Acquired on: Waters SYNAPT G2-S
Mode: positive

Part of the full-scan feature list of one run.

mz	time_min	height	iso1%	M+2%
282.279	11.52	2.5e2	-	-
219.170	11.52	2.3e2	-	-
152.056	11.52	2.3e2	-	-
166.091	11.52	2.3e2	-	-
201.162	11.52	2.2e2	-	-
157.078	11.52	1.9e2	-	-
233.072	11.54	4.1e2	-	-
270.103	11.54	3.6e2	-	-
507.231	11.54	2.6e2	-	-
81.063	11.54	2.4e2	-	-
154.986	11.54	2.2e2	-	-
435.202	11.54	2.1e2	-	-
142.983	11.54	1.6e2	-	-
228.268	11.59	2.5e2	-	-
152.997	11.59	2.0e2	-	-
125.075	11.59	1.9e2	-	-
137.077	11.59	1.9e2	-	-
339.162	11.61	4.6e2	-	-
322.180	11.61	3.8e2	-	-
542.457	11.61	2.4e2	-	-
646.322	11.62	3.9e2	-	-
347.128	11.62	3.9e2	-	-
125.101	11.62	3.7e2	-	-
395.173	11.62	3.5e2	-	-
293.153	11.62	2.6e2	-	-
321.241	11.62	2.2e2	-	-
371.235	11.62	1.4e2	-	-
92.959	11.62	1.4e2	-	-
449.268	11.64	4.2e2	-	-
662.293	11.64	3.6e2	-	-
139.104	11.64	3.3e2	-	-
195.025	11.64	2.6e2	-	-
465.243	11.64	2.4e2	-	-
523.206	11.64	1.8e2	-	-
223.167	11.64	1.7e2	-	-
177.158	11.64	1.7e2	-	-
251.198	11.64	1.7e2	-	-
451.186	11.67	4.3e2	-	-
217.104	11.67	4.2e2	-	-
373.190	11.67	4.0e2	-	-
170.092	11.67	3.2e2	-	-
281.099	11.67	3.2e2	-	-
209.092	11.67	2.7e2	-	-
449.278	11.67	2.5e2	-	-
271.168	11.67	2.2e2	-	-
103.069	11.67	1.7e2	-	-
133.095	11.70	3.3e2	-	-
135.075	11.70	3.2e2	-	-
159.111	11.70	3.0e2	-	-
284.237	11.70	2.5e2	-	-
284.332	11.70	2.3e2	-	-
327.150	11.70	2.3e2	-	-
219.134	11.70	2.1e2	-	-
193.157	11.70	2.1e2	-	-
271.261	11.70	2.1e2	-	-
137.002	11.73	1.9e2	-	-
237.075	11.79	2.5e2	-	-
115.048	11.79	1.4e2	-	-
605.368	11.81	4.1e2	-	-
207.170	11.81	3.8e2	-	-
337.109	11.81	3.1e2	-	-
275.200	11.81	2.5e2	-	-
107.078	11.81	2.1e2	-	-
455.300	11.83	3.5e2	-	-
230.245	11.83	3.0e2	-	-
423.279	11.83	2.7e2	-	-
251.090	11.83	2.4e2	-	-
240.091	11.83	2.1e2	-	-
149.053	11.83	1.6e2	-	-
215.886	11.87	3.6e2	-	-
526.457	11.87	3.4e2	-	-
77.032	11.87	3.3e2	-	-
127.973	11.87	2.0e2	-	-
115.973	11.87	1.5e2	-	-
349.166	11.90	4.2e2	-	-
229.139	11.90	4.1e2	-	-
214.250	11.90	4.0e2	-	-
358.180	11.90	3.8e2	-	-
245.880	11.90	3.6e2	-	-
825.453	11.90	3.5e2	-	-
179.029	11.90	3.3e2	-	-
132.049	11.90	2.0e2	-	-
263.236	11.93	4.3e2	-	-
277.179	11.93	3.8e2	-	-
213.146	11.93	3.0e2	-	-
295.202	11.93	2.3e2	-	-
174.084	11.93	2.2e2	-	-
321.244	11.93	1.6e2	-	-
451.180	11.96	3.2e2	-	-
121.094	11.96	2.6e2	-	-
245.222	11.96	2.5e2	-	-
356.271	11.96	2.3e2	-	-
579.226	11.96	1.6e2	-	-
121.059	12.02	4.8e2	-	-
365.205	12.02	3.3e2	-	-
279.231	12.05	4.0e2	-	-
183.108	12.05	3.5e2	-	-
95.078	12.05	2.2e2	-	-
199.144	12.05	1.9e2	-	-
291.231	12.09	3.2e2	-	-
101.957	12.09	2.5e2	-	-
570.491	12.09	2.0e2	-	-
327.234	12.09	1.4e2	-	-
579.334	12.11	4.3e2	-	-
177.159	12.11	3.6e2	-	-
460.205	12.11	3.2e2	-	-
213.886	12.11	2.6e2	-	-
457.283	12.11	2.6e2	-	-
237.220	12.15	4.3e2	-	-
283.076	12.15	3.7e2	-	-
752.610	12.15	3.2e2	-	-
171.146	12.15	3.2e2	-	-
215.140	12.15	2.5e2	-	-
251.199	12.15	2.3e2	-	-
93.027	12.18	3.7e2	-	-
165.071	12.18	3.1e2	-	-
693.561	12.18	2.8e2	-	-
161.127	12.18	1.8e2	-	-
255.172	12.22	3.4e2	-	-
146.975	12.22	2.9e2	-	-
81.063	12.22	2.5e2	-	-
537.502	12.22	1.8e2	-	-
140.987	12.25	3.6e2	-	-
311.185	12.25	2.7e2	-	-
610.206	12.25	1.5e2	-	-
236.166	12.27	4.0e2	-	-
271.190	12.27	3.9e2	-	-
326.218	12.27	3.8e2	-	-
508.396	12.27	3.1e2	-	-
397.274	12.27	3.1e2	-	-
283.171	12.27	2.7e2	-	-
178.104	12.29	4.1e2	-	-
167.126	12.29	3.7e2	-	-
341.201	12.29	3.1e2	-	-
167.982	12.29	2.4e2	-	-
195.119	12.29	1.8e2	-	-
341.400	12.29	1.8e2	-	-
125.076	12.29	1.7e2	-	-
427.291	12.31	2.9e2	-	-
309.186	12.32	3.7e2	-	-
659.507	12.32	3.2e2	-	-
295.188	12.34	4.5e2	-	-
394.241	12.34	2.9e2	-	-
113.053	12.34	2.7e2	-	-
579.345	12.34	2.7e2	-	-
313.275	12.34	2.5e2	-	-
209.150	12.34	2.1e2	-	-
476.181	12.34	2.0e2	-	-
125.065	12.34	2.0e2	-	-
189.108	12.34	2.0e2	-	-
134.065	12.36	3.8e2	-	-
601.457	12.36	3.4e2	-	-
561.250	12.36	3.3e2	-	-
235.204	12.36	2.7e2	-	-
370.360	12.36	2.4e2	-	-
854.619	12.39	4.4e2	-	-
114.096	12.39	4.3e2	-	-
840.330	12.39	4.1e2	75	-
551.521	12.39	3.6e2	-	-
229.156	12.39	2.7e2	-	-
616.483	12.39	2.6e2	-	-
520.348	12.39	1.6e2	-	-
97.069	12.45	4.7e2	-	-
551.452	12.45	3.2e2	-	-
356.301	12.45	2.9e2	-	-
166.092	12.45	2.2e2	-	-
217.192	12.45	2.0e2	-	-
636.399	12.48	4.6e2	-	-
557.430	12.48	4.4e2	-	-
132.049	12.48	4.1e2	-	-
98.064	12.48	3.3e2	-	-
453.798	12.48	3.1e2	-	-
370.320	12.48	2.5e2	-	-
692.524	12.48	2.3e2	-	-
459.282	12.50	4.1e2	-	-
522.612	12.50	2.9e2	-	-
172.128	12.50	2.2e2	-	-
164.088	12.50	2.2e2	-	-
173.127	12.51	4.3e2	-	-
371.190	12.51	4.1e2	-	-
531.367	12.51	4.0e2	-	-
193.140	12.51	4.0e2	-	-
311.220	12.51	3.1e2	-	-
449.270	12.51	3.1e2	-	-
131.079	12.51	2.9e2	-	-
191.175	12.51	2.5e2	-	-
310.311	12.51	2.1e2	-	-
156.128	12.51	2.0e2	-	-
507.201	12.51	1.7e2	-	-
281.246	12.53	4.7e2	-	-
595.388	12.53	4.5e2	-	-
573.417	12.53	2.8e2	-	-
269.247	12.54	4.3e2	-	-
297.242	12.54	3.7e2	-	-
498.413	12.54	2.6e2	-	-
694.056	12.54	2.2e2	-	-
429.244	12.54	2.1e2	-	-
85.069	12.54	2.1e2	-	-
299.201	12.54	2.0e2	-	-
95.079	12.55	3.7e2	-	-
611.372	12.55	3.4e2	-	-
639.422	12.55	2.9e2	-	-
439.346	12.55	2.6e2	-	-
180.145	12.55	2.2e2	-	-
595.398	12.56	4.6e2	-	-
225.218	12.56	4.2e2	-	-
573.379	12.56	3.7e2	-	-
495.254	12.56	3.5e2	-	-
402.362	12.56	3.4e2	-	-
349.298	12.56	3.0e2	-	-
133.079	12.56	2.8e2	-	-
947.774	12.56	2.2e2	-	-
369.358	12.59	4.7e2	-	-
354.289	12.59	4.7e2	-	-
341.268	12.59	4.4e2	-	-
549.428	12.59	3.9e2	-	-
239.088	12.59	2.9e2	-	-
123.110	12.59	2.5e2	-	-
249.179	12.59	1.8e2	-	-
230.140	12.59	1.8e2	-	-
319.231	12.61	4.1e2	-	-
227.125	12.61	4.0e2	-	-
271.154	12.61	3.8e2	-	-
347.202	12.61	3.6e2	-	-
193.155	12.61	2.6e2	-	-
391.229	12.65	4.4e2	-	-
729.521	12.65	3.5e2	-	-
421.239	12.65	3.0e2	-	-
435.257	12.66	3.6e2	-	-
194.113	12.66	3.2e2	-	-
610.201	12.66	2.4e2	-	-
370.359	12.66	2.3e2	-	-
200.090	12.66	2.1e2	-	-
213.886	12.66	1.8e2	-	-
281.100	12.68	4.1e2	-	-
329.192	12.68	4.0e2	-	-
547.342	12.68	3.1e2	-	-
183.097	12.68	2.5e2	-	-
484.267	12.69	4.7e2	-	-
282.278	12.69	4.5e2	-	-
365.209	12.69	4.0e2	-	-
703.570	12.69	3.6e2	-	-
537.500	12.69	3.4e2	-	-
137.088	12.69	2.8e2	-	-
309.184	12.69	2.8e2	-	-
337.109	12.69	1.8e2	-	-
329.188	12.71	4.6e2	-	-
677.499	12.71	4.5e2	-	-
551.512	12.71	4.3e2	-	-
167.086	12.71	3.8e2	-	-
399.280	12.71	3.0e2	-	-
105.026	12.71	2.9e2	-	-
248.860	12.71	2.2e2	-	-
283.263	12.74	4.5e2	-	-
399.330	12.74	4.0e2	-	-
397.303	12.74	3.6e2	-	-
363.254	12.74	3.3e2	-	-
178.129	12.77	4.5e2	-	-
143.975	12.77	4.5e2	-	-
469.365	12.77	3.9e2	-	-
397.272	12.77	3.7e2	-	-
659.499	12.77	3.7e2	-	-
479.280	12.77	3.6e2	-	-
236.168	12.77	3.6e2	-	-
327.201	12.77	3.3e2	-	-
760.603	12.77	2.9e2	-	-
717.532	12.77	2.9e2	-	-
761.593	12.77	2.4e2	-	-
752.610	12.77	2.4e2	-	-
400.349	12.77	2.2e2	-	-
691.510	12.80	4.8e2	-	-
279.232	12.80	4.7e2	-	-
229.138	12.80	4.6e2	-	-
91.498	12.80	2.9e2	-	-
209.151	12.80	2.4e2	-	-
305.247	12.86	4.0e2	-	-
140.985	12.86	3.8e2	-	-
285.241	12.86	3.3e2	-	-
551.345	12.86	2.7e2	-	-
158.091	12.86	2.6e2	-	-
221.146	12.86	2.5e2	-	-
271.152	12.86	2.3e2	-	-
703.523	12.89	4.5e2	-	-
605.370	12.89	3.7e2	-	-
223.165	12.89	3.5e2	-	-
167.981	12.89	3.0e2	-	-
322.182	12.89	3.0e2	-	-
100.069	12.89	2.4e2	-	-
197.992	12.89	1.8e2	-	-
732.576	12.92	4.3e2	-	-
72.930	12.92	4.1e2	-	-
367.267	12.92	3.3e2	-	-
761.604	12.92	3.3e2	-	-
275.235	12.92	2.7e2	-	-
127.081	12.92	1.7e2	-	-
78.992	12.96	4.2e2	-	-
326.217	12.96	4.1e2	-	-
105.027	12.96	3.4e2	-	-
675.301	12.96	2.8e2	-	-
111.048	12.96	2.7e2	-	-
138.966	12.96	2.6e2	-	-
94.058	12.96	2.4e2	-	-
537.503	12.99	3.9e2	-	-
427.285	12.99	3.8e2	-	-
455.346	12.99	3.6e2	-	-
72.074	12.99	3.0e2	-	-
273.183	12.99	3.0e2	-	-
142.981	12.99	2.7e2	-	-
194.100	12.99	2.3e2	-	-
702.529	13.02	4.3e2	-	-
570.476	13.02	4.3e2	-	-
283.082	13.02	4.0e2	-	-
284.237	13.02	3.9e2	-	-
117.953	13.02	3.5e2	-	-
675.547	13.02	3.5e2	-	-
127.973	13.02	2.9e2	-	-
192.143	13.02	2.3e2	-	-
133.070	13.02	2.2e2	-	-
597.103	13.08	4.4e2	-	-
135.085	13.08	3.4e2	-	-
96.048	13.08	3.0e2	-	-
151.103	13.08	2.8e2	-	-
166.104	13.08	2.3e2	-	-
133.079	13.11	4.7e2	-	-
112.089	13.11	3.7e2	-	-
577.221	13.11	3.6e2	-	-
377.331	13.11	3.4e2	-	-
137.958	13.11	3.3e2	-	-
397.276	13.11	2.4e2	-	-
745.570	13.15	4.1e2	-	-
119.054	13.15	3.7e2	-	-
164.096	13.15	3.4e2	-	-
698.616	13.15	2.9e2	-	-
245.112	13.15	2.5e2	-	-
247.166	13.18	4.8e2	-	-
745.619	13.18	4.2e2	-	-
206.099	13.18	4.2e2	-	-
230.136	13.18	3.4e2	-	-
340.360	13.18	3.3e2	-	-
684.225	13.18	3.2e2	-	-
185.077	13.18	3.2e2	-	-
785.309	13.18	2.6e2	-	-
99.048	13.18	2.6e2	-	-
607.418	13.18	1.8e2	-	-
128.113	13.21	4.8e2	-	-
101.957	13.21	3.8e2	-	-
672.559	13.21	3.3e2	-	-
399.257	13.21	3.3e2	-	-
705.555	13.21	3.0e2	-	-
427.289	13.21	2.8e2	-	-
147.074	13.24	4.7e2	-	-
199.145	13.24	4.7e2	-	-
747.587	13.24	4.6e2	66	-
91.498	13.24	4.2e2	-	-
663.449	13.24	3.7e2	-	-
139.101	13.24	3.2e2	-	-
469.338	13.24	3.0e2	-	-
270.146	13.24	2.8e2	-	-
429.251	13.30	4.4e2	-	-
139.081	13.30	4.4e2	-	-
685.462	13.30	4.3e2	-	-
606.990	13.30	4.3e2	-	-
721.554	13.30	3.4e2	-	-
435.207	13.30	3.3e2	-	-
679.426	13.30	2.7e2	-	-
583.493	13.30	2.0e2	-	-
140.990	13.33	4.8e2	-	-
703.573	13.33	4.5e2	-	-
692.520	13.33	4.1e2	-	-
686.567	13.33	4.0e2	-	-
214.249	13.33	3.6e2	-	-
824.349	13.33	2.6e2	-	-
127.973	13.33	2.3e2	-	-
441.327	13.37	3.2e2	-	-
115.973	13.37	3.0e2	-	-
685.491	13.40	3.7e2	-	-
153.071	13.40	3.6e2	-	-
717.537	13.40	3.3e2	-	-
138.060	13.43	4.1e2	-	-
258.145	13.43	4.1e2	-	-
439.348	13.43	3.1e2	-	-
169.104	13.49	4.7e2	-	-
96.061	13.49	4.7e2	-	-
262.179	13.49	4.5e2	-	-
135.085	13.49	4.2e2	-	-
272.161	13.49	4.2e2	-	-
82.058	13.49	4.1e2	-	-
205.104	13.49	3.8e2	-	-
182.126	13.49	3.4e2	-	-
368.431	13.49	3.3e2	-	-
145.949	13.49	3.2e2	-	-
213.109	13.49	3.1e2	-	-
108.074	13.49	3.0e2	-	-
261.131	13.49	2.9e2	-	-
156.125	13.49	2.7e2	-	-
123.049	13.49	2.5e2	-	-
570.433	13.52	4.5e2	-	-
577.390	13.52	3.6e2	-	-
367.266	13.52	2.7e2	-	-
87.997	13.56	4.8e2	-	-
